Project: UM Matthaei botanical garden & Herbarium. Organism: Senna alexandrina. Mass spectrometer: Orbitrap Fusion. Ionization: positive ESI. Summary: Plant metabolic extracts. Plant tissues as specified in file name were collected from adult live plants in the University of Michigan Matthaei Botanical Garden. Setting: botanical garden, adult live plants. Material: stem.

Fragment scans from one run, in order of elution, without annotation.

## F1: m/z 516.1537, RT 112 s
S, >30%: 365.105
M, 10-30%: 174.038; 203.052
W, <10%: 185.042

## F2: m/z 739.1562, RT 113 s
S, >30%: 277.000; 307.011; 397.041
M, 10-30%: 288.999
W, <10%: 62.960; 67.009; 82.917; 198.968; 224.784; 268.190; 275.991; 337.021; 385.471

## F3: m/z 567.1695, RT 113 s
S, >30%: 387.107; 405.116; 567.170
M, 10-30%: 424.365
W, <10%: 57.909; 57.926; 135.986; 256.101; 261.009; 375.898; 394.381; 440.141; 467.726

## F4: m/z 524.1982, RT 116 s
S, >30%: 165.054; 182.081
M, 10-30%: 136.075
W, <10%: 69.063; 100.113; 114.957; 133.091; 170.115

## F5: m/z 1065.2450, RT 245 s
S, >30%: 599.136; 617.146
M, 10-30%: 581.124
W, <10%: 82.901; 162.151; 471.087; 495.092; 497.105; 513.098; 525.096; 527.109; 543.110; 563.119; 631.720; 746.102; 882.597; 1001.948

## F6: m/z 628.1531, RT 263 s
S, >30%: 249.112
M, 10-30%: 129.055; 417.048; 519.081
W, <10%: 208.118; 267.122; 343.080; 367.081; 397.092; 399.037; 422.074; 427.103; 429.048; 435.058; 441.048; 445.111; 447.058; 459.060; 463.123; 501.070; 545.096; 555.127

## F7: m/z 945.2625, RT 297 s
S, >30%: 207.065; 369.060; 413.086; 781.195
M, 10-30%: 329.065; 367.081; 737.170; 799.208
W, <10%: 85.029; 287.054; 299.055; 311.054; 327.048; 339.086; 351.107; 369.112; 385.089; 387.071; 395.075; 431.096; 697.177; 747.429

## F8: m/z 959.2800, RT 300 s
S, >30%: 207.065; 383.075; 427.102
M, 10-30%: 343.081; 381.096; 445.112; 795.209
W, <10%: 71.050; 85.029; 175.039; 313.072; 325.066; 341.065; 351.105; 353.102; 369.118; 399.106; 401.087; 409.091; 751.182; 813.227

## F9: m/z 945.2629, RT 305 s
S, >30%: 207.065; 395.075; 413.086; 781.196
M, 10-30%: 299.055; 367.080; 763.182; 799.205
W, <10%: 85.029; 287.054; 311.055; 327.050; 329.065; 339.049; 339.087; 351.106; 353.066; 369.060; 369.116; 385.091; 431.098; 667.161

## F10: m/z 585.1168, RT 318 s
S, >30%: 464.079; 567.106
M, 10-30%: 301.070
W, <10%: 130.050; 182.027; 189.032; 267.044; 303.049; 313.070; 351.085; 492.075; 549.093

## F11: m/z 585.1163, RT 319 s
S, >30%: 464.079; 567.106
M, 10-30%: 301.070
W, <10%: 130.050; 182.026; 267.043; 303.049; 313.069; 351.086; 492.072; 521.104; 549.095

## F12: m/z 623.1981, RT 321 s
S, >30%: 343.081; 393.096; 529.133; 555.149; 573.159; 591.170
M, 10-30%: 85.029; 313.069; 327.086; 341.064; 411.107; 441.078; 475.123; 477.097; 489.138
W, <10%: 71.050; 329.064; 342.073; 367.081; 415.102; 427.101; 459.092

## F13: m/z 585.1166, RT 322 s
S, >30%: 301.070; 464.080; 567.106
M, 10-30%: 182.027
W, <10%: 257.057; 267.043; 285.054; 303.048; 313.070; 351.086; 436.085; 492.075; 521.104; 539.110; 549.094

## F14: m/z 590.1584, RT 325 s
S, >30%: 426.089; 444.100
M, 10-30%: 354.069; 425.085; 428.104; 443.096; 516.121; 590.158
W, <10%: 85.029; 129.054; 313.071; 314.074; 340.054; 341.063; 342.069; 353.065; 370.062; 372.079; 398.093; 410.092; 427.102; 548.147

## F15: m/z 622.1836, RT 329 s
S, >30%: 409.091; 410.094
M, 10-30%: 428.105
W, <10%: 327.085; 328.088; 337.069; 338.073; 353.064; 354.068; 366.067; 427.102; 572.147; 590.157

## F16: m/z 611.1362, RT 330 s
S, >30%: 465.078
M, 10-30%: 165.016; 323.052; 335.052; 363.046
W, <10%: 239.093; 287.055; 313.073; 315.073; 355.070; 356.071; 391.041; 411.099; 427.104; 429.111; 437.084; 447.068; 447.122; 449.108; 611.136

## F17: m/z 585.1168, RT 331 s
S, >30%: 182.027; 301.070; 464.080; 567.106
M, 10-30%: 285.054
W, <10%: 69.028; 82.911; 88.865; 100.934; 146.967; 191.070; 233.080; 257.059; 267.042; 301.036; 303.049; 313.069; 351.085; 514.548; 549.096

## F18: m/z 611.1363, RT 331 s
S, >30%: 465.078
M, 10-30%: 165.015; 323.052; 335.052; 363.047; 447.067
W, <10%: 111.073; 277.075; 287.055; 301.071; 355.071; 396.112; 411.097; 419.075; 429.107; 447.120; 473.109

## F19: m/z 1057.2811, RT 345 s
S, >30%: 329.064; 543.127
M, 10-30%: 153.018; 301.071; 313.070; 341.066; 407.111; 561.138; 597.159; 746.236; 911.222
W, <10%: 82.915; 107.931; 137.023; 381.100; 386.143; 517.114; 525.117; 549.463; 556.793; 561.804; 747.154

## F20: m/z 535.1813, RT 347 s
S, >30%: 233.081
M, 10-30%: 257.080; 287.053; 299.092
W, <10%: 97.093; 141.055; 159.065; 215.070; 275.090; 466.942

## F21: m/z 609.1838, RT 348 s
S, >30%: 301.070; 427.101
M, 10-30%: 147.044; 313.070; 327.086; 343.080; 367.080; 393.096; 409.089; 411.108; 429.118; 445.114
W, <10%: 67.958; 71.050; 85.029; 129.054; 310.974; 325.068; 444.109; 463.124; 465.344; 529.127

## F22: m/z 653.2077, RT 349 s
S, >30%: 271.060; 327.086; 343.080; 489.138; 571.144
M, 10-30%: 353.065; 409.091; 425.086; 443.095; 589.159
W, <10%: 85.029; 313.071; 329.066; 337.071; 342.771; 385.760; 399.074; 475.124; 499.123; 515.120; 529.133; 585.158

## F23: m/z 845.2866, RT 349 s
S, >30%: 177.054; 249.112
M, 10-30%: 233.116
W, <10%: 127.039; 231.049; 425.107; 425.159

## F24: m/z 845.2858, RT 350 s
S, >30%: 177.054; 249.112
M, 10-30%: 233.117
W, <10%: 82.050; 84.010; 191.024; 201.091; 283.888; 409.089; 425.159

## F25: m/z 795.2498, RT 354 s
S, >30%: 167.070; 191.069; 321.112; 353.137
M, 10-30%: 177.054; 199.075; 289.086; 746.160
W, <10%: 82.908; 96.119; 137.059; 161.060; 260.324; 268.270; 291.101; 323.124; 345.799; 348.408; 380.109; 527.519; 603.912; 745.887

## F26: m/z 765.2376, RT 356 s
S, >30%: 137.060; 161.059; 291.101; 323.127
M, 10-30%: 177.054
W, <10%: 85.029; 109.029; 127.039; 145.028; 145.050; 159.029; 175.075; 199.075; 259.075; 263.106; 269.082; 276.077; 295.131; 308.104; 321.110; 333.108; 365.136

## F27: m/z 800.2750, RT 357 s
S, >30%: 161.059; 291.101; 323.128
M, 10-30%: 137.060; 177.055; 309.112; 341.137
W, <10%: 58.056; 82.912; 157.887; 199.076; 354.153; 385.178; 427.298; 670.563; 746.206

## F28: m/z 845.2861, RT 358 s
S, >30%: 177.054; 249.112
M, 10-30%: 233.117
W, <10%: 127.038; 201.091; 425.107; 425.159; 746.200

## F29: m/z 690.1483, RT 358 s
S, >30%: 313.070; 341.065; 343.081; 353.065; 484.069
M, 10-30%: 71.050; 85.029; 369.060; 526.079; 544.090
W, <10%: 129.054; 174.022; 204.032; 301.070; 339.050; 342.074; 371.077; 395.074; 422.068; 440.080; 466.059; 508.067

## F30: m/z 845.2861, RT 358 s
S, >30%: 177.054; 249.112
M, 10-30%: 233.117
W, <10%: 65.024; 175.188; 201.092; 362.655; 425.109; 441.720; 787.696

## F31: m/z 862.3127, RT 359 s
S, >30%: 249.112
M, 10-30%: 177.054
W, <10%: 69.939; 82.919; 97.865; 110.005; 233.116; 269.986; 544.861; 579.596; 654.330; 670.514

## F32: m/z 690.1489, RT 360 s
S, >30%: 216.032; 341.065; 343.080; 353.064; 484.069
M, 10-30%: 71.050; 85.029; 313.071; 329.064; 369.060; 526.081; 544.090
W, <10%: 86.006; 129.055; 142.966; 174.022; 204.033; 301.070; 395.075; 440.082; 483.064; 484.132

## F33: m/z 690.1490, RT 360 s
S, >30%: 216.032; 329.065; 341.065
M, 10-30%: 313.071; 343.081; 484.070
W, <10%: 56.047; 85.029; 188.037; 251.292; 321.102; 353.064; 361.816; 371.070; 393.035; 472.073; 526.079; 544.088

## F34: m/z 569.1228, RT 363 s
S, >30%: 269.059; 301.070; 466.095; 551.112; 569.121
M, 10-30%: 166.031; 229.028; 341.100; 367.080; 381.095; 448.085
W, <10%: 169.986; 225.108; 335.217; 381.049; 408.110; 423.052; 450.098; 465.177; 494.085; 505.116; 513.098

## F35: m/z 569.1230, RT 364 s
S, >30%: 269.059; 301.071; 466.095; 551.112; 569.122
M, 10-30%: 229.027; 341.102; 367.082; 381.095; 448.083
W, <10%: 166.032; 313.070; 391.080; 393.095; 422.068; 423.052; 449.067; 461.134; 494.090; 505.121; 513.098; 523.117

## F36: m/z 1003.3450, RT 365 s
S, >30%: 207.065; 351.083; 379.080; 747.189
M, 10-30%: 299.055; 323.091; 397.091; 667.161; 719.194; 765.205; 821.264
W, <10%: 86.108; 175.040; 204.881; 243.854; 283.059; 295.055; 313.074; 365.031; 369.119; 556.024; 980.608

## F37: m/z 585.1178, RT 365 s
S, >30%: 464.080; 567.105
M, 10-30%: 233.080
W, <10%: 135.100; 203.924; 224.796; 327.050; 421.042; 423.047

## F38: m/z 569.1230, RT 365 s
S, >30%: 269.058; 301.071; 466.095; 551.108; 569.124
M, 10-30%: 229.028; 341.101; 367.082; 448.084; 513.094
W, <10%: 132.887; 147.821; 231.222; 273.236; 341.992; 346.846; 381.094; 422.071

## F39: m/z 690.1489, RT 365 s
S, >30%: 341.065
M, 10-30%: 204.032; 216.032; 329.063; 544.087
W, <10%: 93.098; 172.123; 188.038; 217.050; 339.049; 466.158; 484.075; 626.975

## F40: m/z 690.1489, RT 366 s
S, >30%: 341.065
M, 10-30%: 204.032; 216.032; 329.066; 544.091
W, <10%: 87.935; 233.252; 340.713; 341.106; 385.904; 427.063; 487.066

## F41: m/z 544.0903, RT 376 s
S, >30%: 216.032; 329.065
M, 10-30%: 132.011; 188.037; 313.070; 341.065
W, <10%: 86.007; 142.032; 170.027; 204.032; 339.049; 367.080; 395.077; 407.075; 413.085; 454.058; 472.070; 526.080

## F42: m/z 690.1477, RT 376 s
S, >30%: 216.032; 329.065
M, 10-30%: 341.065
W, <10%: 85.029; 132.011; 188.037; 313.069; 343.079; 385.091; 395.077; 413.085; 472.065; 526.080; 544.090

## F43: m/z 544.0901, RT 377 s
S, >30%: 216.032; 329.065
M, 10-30%: 188.037; 313.070; 341.065
W, <10%: 86.006; 132.011; 142.032; 170.027; 204.032; 339.049; 343.081; 367.081; 407.075; 413.086; 439.046; 454.057; 472.070; 526.077

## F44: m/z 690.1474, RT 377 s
S, >30%: 216.032; 329.065; 343.080; 385.091
M, 10-30%: 313.070; 341.065; 526.080
W, <10%: 71.050; 85.029; 132.011; 188.037; 301.070; 325.070; 339.049; 413.086; 440.080; 456.074; 472.069; 484.069; 484.133; 498.087; 544.088

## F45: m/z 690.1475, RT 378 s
S, >30%: 216.032; 343.080; 385.091
M, 10-30%: 85.029; 313.070; 325.071; 329.065; 341.068; 456.075; 484.069; 526.078
W, <10%: 71.050; 301.071; 353.065; 412.084; 422.072; 423.070; 440.079; 454.090; 482.093; 498.086; 544.091

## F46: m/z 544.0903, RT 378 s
S, >30%: 216.032; 329.066; 341.065; 343.080
M, 10-30%: 188.038; 313.070; 325.071; 353.066; 385.092; 484.068
W, <10%: 62.037; 104.021; 132.012; 279.210; 339.050; 395.078; 433.242; 456.080; 472.068; 487.283

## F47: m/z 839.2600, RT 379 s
S, >30%: 441.081; 603.133
M, 10-30%: 423.070; 497.143; 515.153
W, <10%: 343.079; 369.058; 371.076; 395.077; 557.133; 585.117; 613.482; 659.191; 677.209

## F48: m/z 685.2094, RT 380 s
S, >30%: 349.067; 375.046; 431.072; 449.082; 505.144; 523.156; 611.133; 685.208
M, 10-30%: 203.051; 377.061; 404.050; 511.123; 667.195
W, <10%: 256.162; 335.050; 388.049; 403.750; 601.645

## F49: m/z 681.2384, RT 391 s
S, >30%: 345.059; 397.091; 425.086; 443.097
M, 10-30%: 329.065; 343.081; 369.097; 461.103; 499.158; 670.512
W, <10%: 58.948; 82.899; 126.830; 341.067; 359.076; 481.151; 493.096; 517.168

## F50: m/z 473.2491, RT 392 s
S, >30%: 86.097; 245.186; 299.232; 375.085; 473.249
M, 10-30%: 139.075; 140.143; 167.070; 333.076; 393.096
W, <10%: 95.013; 99.095; 132.102; 141.054; 229.071; 275.196; 314.160; 324.143; 347.093; 361.070; 455.233

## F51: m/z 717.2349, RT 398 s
S, >30%: 375.047; 431.072; 449.084; 611.135
M, 10-30%: 203.053
W, <10%: 54.995; 97.878; 119.864; 177.224; 193.810; 218.927; 221.964; 408.912

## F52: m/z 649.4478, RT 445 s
S, >30%: 177.088; 193.119; 207.098; 223.130; 253.140
W, <10%: 59.050; 131.106; 269.172; 283.151; 299.182; 369.222

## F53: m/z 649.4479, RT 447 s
S, >30%: 177.088; 193.119; 207.099; 223.130; 253.140
W, <10%: 59.050; 131.106; 251.124; 269.171; 283.151; 297.167; 299.182; 339.214; 369.223

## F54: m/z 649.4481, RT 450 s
S, >30%: 177.088; 193.119; 207.098; 223.130; 253.140
W, <10%: 59.050; 131.107; 251.125; 267.156; 269.171; 283.151; 297.165; 299.182; 339.213; 369.223

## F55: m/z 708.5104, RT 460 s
S, >30%: 495.265; 551.327; 607.389; 663.452
M, 10-30%: 439.203
W, <10%: 663.565; 670.503

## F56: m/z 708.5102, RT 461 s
S, >30%: 495.265; 551.327; 607.390; 663.452
M, 10-30%: 439.203
W, <10%: 57.071; 262.252

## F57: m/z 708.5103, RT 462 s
S, >30%: 495.265; 551.327; 607.390; 663.452
M, 10-30%: 439.202
W, <10%: 383.140

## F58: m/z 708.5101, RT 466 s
S, >30%: 495.265; 551.327; 607.390; 663.452
M, 10-30%: 439.203
W, <10%: 377.321

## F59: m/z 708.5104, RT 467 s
S, >30%: 495.265; 551.327; 607.390; 663.452
M, 10-30%: 439.203
W, <10%: 57.070; 377.320

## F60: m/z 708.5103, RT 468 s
S, >30%: 495.265; 551.328; 607.390; 663.452
M, 10-30%: 439.202

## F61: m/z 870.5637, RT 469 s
S, >30%: 870.562
M, 10-30%: 519.238; 531.238; 591.259; 592.266
W, <10%: 459.216; 460.226; 491.242; 492.251; 503.244; 505.223; 516.250; 520.246; 532.243; 533.253; 548.277; 559.232; 560.242; 576.272; 593.275; 838.537

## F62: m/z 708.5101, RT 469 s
S, >30%: 495.265; 551.327; 607.390; 663.452
M, 10-30%: 439.203
W, <10%: 377.319

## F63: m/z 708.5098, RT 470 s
S, >30%: 495.265; 551.327; 607.390; 663.452
M, 10-30%: 439.202
W, <10%: 377.318
